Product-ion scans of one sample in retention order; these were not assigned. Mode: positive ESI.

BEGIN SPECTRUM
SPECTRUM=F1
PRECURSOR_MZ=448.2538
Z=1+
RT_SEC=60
MZ,Relative intensity
99.0485,20.7
109.0375,20.5
113.0563,18.7
115.0809,23.2
123.0475,17.5
141.1631,17.0
157.0393,25.2
169.1066,32.6
318.2566,54.5
371.1697,19.4
381.2565,21.0
413.3397,37.2
430.4324,55.2
431.2461,100.0
END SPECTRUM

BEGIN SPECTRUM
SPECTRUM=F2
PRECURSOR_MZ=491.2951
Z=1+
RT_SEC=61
MZ,Relative intensity
211.1017,8.4
291.1871,8.8
361.2917,16.2
391.3423,10.6
393.1805,10.1
403.2958,8.4
429.3961,11.7
431.1852,15.2
433.2452,15.9
445.2908,13.6
447.3161,9.5
456.2772,21.5
473.3476,100.0
474.3273,44.2
END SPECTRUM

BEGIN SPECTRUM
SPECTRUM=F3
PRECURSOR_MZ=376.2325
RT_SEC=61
MZ,Relative intensity
95.0551,6.5
99.0303,31.8
101.1087,5.3
111.1138,6.0
113.0484,11.2
115.0728,9.0
123.1343,9.4
125.0995,5.3
157.0573,49.5
169.1734,6.0
299.1996,7.5
341.2148,35.7
358.2500,21.0
359.1839,100.0
END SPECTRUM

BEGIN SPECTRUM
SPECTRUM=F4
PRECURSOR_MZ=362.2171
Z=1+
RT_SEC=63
MZ,Relative intensity
97.0558,15.3
99.1384,19.4
113.0808,18.1
115.1355,12.1
123.1364,8.6
137.1803,5.2
157.1519,9.5
191.0023,5.2
299.1595,5.7
302.2914,6.2
327.2328,9.6
343.3683,9.1
344.1970,31.7
345.1791,100.0
END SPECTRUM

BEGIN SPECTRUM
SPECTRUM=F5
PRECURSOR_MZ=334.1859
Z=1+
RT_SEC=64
MZ,Relative intensity
99.0795,16.9
109.0488,17.7
115.1245,15.4
123.1455,9.7
139.1067,9.5
141.1791,10.1
149.1156,15.2
157.1474,15.1
169.1745,12.5
171.1417,26.6
274.2305,10.2
299.2444,15.6
316.1467,48.2
317.1467,100.0
END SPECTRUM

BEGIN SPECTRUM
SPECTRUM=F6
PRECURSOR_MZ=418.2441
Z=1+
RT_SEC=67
MZ,Relative intensity
113.0597,100.0
123.0812,95.6
123.9686,60.2
128.9337,47.7
137.0307,54.2
141.9643,68.8
142.0503,49.9
142.0591,54.5
191.1421,56.1
241.2845,53.1
390.9756,56.6
END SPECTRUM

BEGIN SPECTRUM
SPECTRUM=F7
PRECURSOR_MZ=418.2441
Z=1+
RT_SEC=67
MZ,Relative intensity
99.0707,8.3
123.1223,10.4
157.0964,8.3
275.1605,12.2
321.0783,9.4
331.2751,8.7
359.2184,11.2
361.2119,10.3
373.2391,11.2
375.2527,8.2
383.2936,9.9
384.3393,11.4
401.2013,100.0
402.2448,36.0
END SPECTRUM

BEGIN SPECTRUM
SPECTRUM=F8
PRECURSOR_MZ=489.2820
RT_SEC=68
MZ,Relative intensity
269.2298,12.8
357.2997,16.7
359.1712,27.9
391.1784,15.3
401.2178,28.5
415.3173,13.7
429.2682,20.8
431.4001,22.7
453.4412,20.9
454.4094,26.5
470.8332,29.1
471.4929,100.0
472.4104,84.2
480.7710,64.0
END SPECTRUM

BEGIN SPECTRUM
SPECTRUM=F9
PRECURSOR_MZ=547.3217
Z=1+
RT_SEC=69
MZ,Relative intensity
341.1762,11.4
416.4172,11.8
417.2299,49.5
427.3266,14.3
449.1762,20.3
459.3200,13.7
473.3785,15.2
487.3335,22.8
489.2943,20.6
503.3941,15.6
511.3658,17.0
512.2928,22.2
529.2924,100.0
530.3414,43.6
END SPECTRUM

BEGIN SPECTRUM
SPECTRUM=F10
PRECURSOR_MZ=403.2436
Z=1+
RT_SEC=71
MZ,Relative intensity
197.0891,9.1
211.1807,9.8
255.1629,11.1
271.0805,13.0
273.2067,9.1
283.1627,15.6
329.1812,18.1
343.1872,19.9
345.2075,14.3
357.2978,12.9
367.2959,17.8
368.2777,12.5
385.2532,100.0
386.2687,52.9
END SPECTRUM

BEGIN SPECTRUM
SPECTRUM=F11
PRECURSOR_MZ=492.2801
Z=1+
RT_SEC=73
MZ,Relative intensity
111.1149,19.9
113.0693,16.2
115.0960,14.2
123.0748,29.8
141.1128,13.1
157.1323,25.0
362.2921,42.4
432.3526,31.6
434.2364,16.8
447.3449,16.1
457.2997,38.4
473.4651,45.1
474.3536,79.8
475.1692,100.0
END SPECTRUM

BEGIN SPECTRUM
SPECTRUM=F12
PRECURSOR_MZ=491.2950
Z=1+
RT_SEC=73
MZ,Relative intensity
249.1158,9.1
293.2103,9.5
305.1990,10.8
361.2255,13.2
403.2757,14.8
429.3736,9.6
431.3434,34.3
433.4057,14.9
445.3188,9.3
455.2007,10.9
456.1866,15.5
472.4368,14.7
473.3011,100.0
474.2580,42.2
END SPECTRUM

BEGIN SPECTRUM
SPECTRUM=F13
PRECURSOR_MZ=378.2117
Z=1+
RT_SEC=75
MZ,Relative intensity
97.1203,43.8
99.1076,58.0
111.1368,35.7
113.0900,54.8
115.1061,40.4
123.0834,45.6
141.1122,20.8
142.1216,22.8
157.0391,47.4
248.0088,46.3
318.1546,22.6
343.2233,28.4
360.2027,100.0
361.2466,88.2
END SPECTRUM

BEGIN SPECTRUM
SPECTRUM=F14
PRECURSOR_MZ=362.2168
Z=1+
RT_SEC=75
MZ,Relative intensity
97.0771,17.3
99.0108,20.5
101.0904,13.9
111.0115,8.5
113.0401,22.1
115.1086,8.3
123.0394,9.3
157.1464,21.6
181.2126,8.0
215.0602,8.9
232.2041,10.7
327.2012,13.0
344.2769,26.9
345.2007,100.0
END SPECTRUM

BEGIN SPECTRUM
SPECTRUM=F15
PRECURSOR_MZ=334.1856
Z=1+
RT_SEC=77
MZ,Relative intensity
97.0722,47.8
99.0687,19.4
101.1158,19.9
109.0814,17.5
113.1034,24.7
115.0532,21.1
149.0295,17.4
157.0958,23.5
167.1120,17.2
169.0682,36.0
171.1470,20.9
274.1284,17.6
316.2883,59.2
317.2108,100.0
END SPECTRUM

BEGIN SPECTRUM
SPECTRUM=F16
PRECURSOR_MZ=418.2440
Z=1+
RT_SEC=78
MZ,Relative intensity
123.1390,7.8
299.2945,10.2
319.2898,11.7
345.3286,8.3
359.3679,10.1
361.1725,7.7
373.2039,11.2
375.3800,10.6
383.2767,10.9
384.3211,14.0
391.3174,8.3
400.1500,8.8
401.2898,100.0
402.2440,31.2
END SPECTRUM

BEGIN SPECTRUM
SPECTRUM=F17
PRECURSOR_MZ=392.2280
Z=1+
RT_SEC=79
MZ,Relative intensity
97.1023,22.2
113.0615,31.1
115.1003,12.3
123.1466,18.0
141.1680,11.1
149.0522,16.2
157.1647,22.2
262.2880,13.6
329.3311,11.9
332.2889,12.7
357.1921,34.5
373.3204,18.6
374.3270,100.0
375.2497,71.7
END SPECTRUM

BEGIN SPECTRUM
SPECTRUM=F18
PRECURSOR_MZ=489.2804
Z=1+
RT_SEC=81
MZ,Relative intensity
123.0597,11.9
341.1124,14.8
359.1511,24.6
369.1919,11.6
390.8641,10.8
401.2921,13.0
429.2341,22.8
431.2728,15.0
445.2513,10.7
453.2823,14.6
470.6691,23.1
471.3393,100.0
472.2353,88.9
480.7834,80.5
END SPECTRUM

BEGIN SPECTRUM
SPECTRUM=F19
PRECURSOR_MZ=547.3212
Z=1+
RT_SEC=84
MZ,Relative intensity
311.3368,20.0
417.3518,47.3
427.2260,17.0
449.3277,15.1
459.3441,23.3
473.4475,15.0
487.2744,33.9
489.3592,17.4
503.3868,15.0
511.5146,14.5
512.4236,26.0
528.6469,29.3
529.4202,100.0
530.3845,57.4
END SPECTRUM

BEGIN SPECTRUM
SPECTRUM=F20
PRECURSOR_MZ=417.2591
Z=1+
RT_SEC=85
MZ,Relative intensity
95.1191,4.5
97.0623,10.3
99.0989,10.8
113.0363,7.1
122.9819,10.7
139.0893,6.3
156.9290,12.0
169.0729,4.5
341.1176,17.2
358.0399,8.3
367.2971,4.8
383.2435,33.4
400.2674,20.4
401.2532,100.0
END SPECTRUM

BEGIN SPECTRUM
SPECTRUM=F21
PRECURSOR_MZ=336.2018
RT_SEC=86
MZ,Relative intensity
100.9890,6.1
153.0671,5.8
164.1635,9.0
179.1266,11.1
204.2569,6.2
222.2135,19.7
264.2403,6.8
276.3128,11.6
278.2083,8.0
285.3218,5.9
290.3194,7.7
300.3672,12.5
318.2188,100.0
319.1828,35.5
END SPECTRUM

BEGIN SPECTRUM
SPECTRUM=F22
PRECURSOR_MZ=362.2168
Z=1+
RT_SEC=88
MZ,Relative intensity
97.0774,16.5
99.0865,23.2
101.1315,10.2
111.0932,12.9
113.1208,16.8
115.0488,10.3
123.1539,9.9
141.0836,9.8
157.1376,17.4
181.1884,7.6
232.2728,7.5
327.2650,9.3
344.1697,14.2
345.1468,100.0
END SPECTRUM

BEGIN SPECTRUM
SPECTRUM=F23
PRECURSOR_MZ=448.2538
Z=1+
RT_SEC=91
MZ,Relative intensity
97.1104,15.0
99.1245,17.4
113.0408,13.5
115.0493,19.9
123.0875,14.1
141.0637,17.6
157.0816,15.0
169.0598,35.4
204.1806,13.2
318.1800,38.5
371.2514,13.1
413.1296,41.6
430.2604,34.2
431.2146,100.0
END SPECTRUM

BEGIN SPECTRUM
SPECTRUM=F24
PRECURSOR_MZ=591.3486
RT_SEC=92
MZ,Relative intensity
403.3063,12.9
461.3218,45.8
471.2979,19.0
477.3480,13.9
493.2360,17.7
503.3032,24.7
516.9533,15.5
529.3434,12.0
531.4152,24.4
533.4001,22.1
547.3139,28.3
556.3704,24.6
573.2543,100.0
574.3620,24.6
END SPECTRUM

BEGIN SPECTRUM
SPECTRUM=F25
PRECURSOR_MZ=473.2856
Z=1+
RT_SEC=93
MZ,Relative intensity
255.1858,18.5
283.1581,13.3
341.2260,19.5
343.2339,26.2
353.2099,25.4
375.0271,16.3
385.3058,19.4
413.4070,16.9
437.2604,15.6
438.2669,22.2
454.4511,19.0
455.3062,100.0
456.3306,69.8
464.3568,13.6
END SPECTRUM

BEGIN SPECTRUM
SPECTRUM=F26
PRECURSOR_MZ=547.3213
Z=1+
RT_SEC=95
MZ,Relative intensity
311.3522,17.9
417.2911,34.8
427.3170,15.3
449.1719,16.3
459.3311,12.5
470.3738,12.0
485.3817,9.9
487.3596,26.0
489.3065,14.6
503.3432,18.1
511.3389,17.2
512.3397,24.7
529.1990,100.0
530.2769,57.0
END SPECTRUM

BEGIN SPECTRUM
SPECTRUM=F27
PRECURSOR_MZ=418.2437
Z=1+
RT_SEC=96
MZ,Relative intensity
235.2416,7.0
265.2895,6.7
271.1747,6.0
275.0827,6.6
319.1068,9.0
359.1222,15.9
361.3073,12.3
373.3239,14.3
375.0323,8.6
383.2350,12.2
384.1853,9.9
400.7985,12.0
401.4568,100.0
402.2577,41.1
END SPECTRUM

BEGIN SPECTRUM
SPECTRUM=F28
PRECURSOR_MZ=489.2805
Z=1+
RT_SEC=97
MZ,Relative intensity
359.2190,16.2
391.1207,9.5
401.2890,11.0
412.2434,10.7
429.3573,15.5
431.4059,14.1
443.3589,8.8
445.2279,13.4
453.2135,13.6
454.3170,10.2
471.2233,100.0
472.3166,49.8
480.0811,13.8
480.9381,51.3
END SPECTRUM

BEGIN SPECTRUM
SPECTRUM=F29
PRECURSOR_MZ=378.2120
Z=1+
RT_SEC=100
MZ,Relative intensity
95.0869,24.3
99.0732,100.0
101.0977,36.3
111.0890,43.5
115.0982,77.6
123.0083,45.8
141.0078,47.8
142.0453,21.1
155.0960,28.3
157.0816,66.7
248.1667,38.5
343.1914,36.7
360.2303,70.0
361.2018,86.8
END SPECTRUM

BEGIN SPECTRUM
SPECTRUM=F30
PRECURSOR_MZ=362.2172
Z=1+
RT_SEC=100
MZ,Relative intensity
97.1271,19.5
99.0723,29.4
101.1303,15.2
111.1383,13.8
139.0758,8.7
141.1586,8.1
157.1745,13.8
232.2063,10.4
295.2804,7.4
302.1095,10.5
327.2988,6.7
343.3180,8.3
344.3287,27.5
345.2173,100.0
END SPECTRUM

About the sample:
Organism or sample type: Homo sapiens
Acquired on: LTQ Orbitrap Velos
Study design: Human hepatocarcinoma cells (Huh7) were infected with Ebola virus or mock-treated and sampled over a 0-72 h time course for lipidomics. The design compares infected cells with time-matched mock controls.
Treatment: Ebola virus infection
Extract: chloroform/methanol lipid phase (MPLEx)
Material: hepatocarcinoma cell line cells
Method: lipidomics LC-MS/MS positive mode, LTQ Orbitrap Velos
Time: 0 h
Data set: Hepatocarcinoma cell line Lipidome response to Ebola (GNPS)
